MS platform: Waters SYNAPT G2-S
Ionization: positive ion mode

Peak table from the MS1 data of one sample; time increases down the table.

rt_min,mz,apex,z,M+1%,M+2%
9.85,710.205,1.3e3,-,-,-
9.85,303.238,1.2e3,-,-,-
9.85,235.128,1.2e3,-,-,-
9.85,415.035,1.2e3,-,-,-
9.85,357.067,1.1e3,-,-,-
9.85,353.217,1.0e3,-,-,-
9.85,765.393,9.2e2,-,-,-
9.85,133.063,8.8e2,-,-,-
9.91,845.853,2.3e3,2,90,-
9.91,289.139,1.4e3,-,-,-
9.91,709.377,1.3e3,-,-,-
9.91,791.360,1.2e3,-,-,-
9.91,826.870,1.1e3,-,-,-
9.91,761.568,1.0e3,3,118,-
9.91,837.603,8.8e2,-,-,-
9.91,176.107,8.1e2,-,-,-
10.00,200.128,1.7e3,-,-,-
10.00,381.100,1.6e3,-,-,-
10.00,352.223,1.5e3,-,-,-
10.00,510.798,1.4e3,-,-,-
10.00,194.887,1.1e3,-,-,-
10.00,382.096,1.0e3,-,-,-
10.00,125.109,7.8e2,-,-,-
10.06,189.088,2.1e3,-,-,-
10.06,443.246,2.0e3,-,-,-
10.06,210.157,1.3e3,-,-,-
10.06,303.117,1.3e3,-,-,-
10.06,170.094,1.1e3,-,-,-
10.06,271.127,1.1e3,-,-,-
10.06,178.107,1.1e3,-,-,-
10.14,204.044,2.4e3,-,-,-
10.14,639.200,2.3e3,-,-,-
10.14,468.387,1.5e3,-,-,-
10.14,613.179,1.1e3,-,-,-
10.14,157.108,1.1e3,-,-,-
10.14,845.681,1.0e3,-,-,-
10.20,401.236,1.7e3,-,-,-
10.20,518.242,1.6e3,2,72,-
10.20,687.361,1.2e3,-,-,-
10.20,827.644,9.5e2,-,-,-
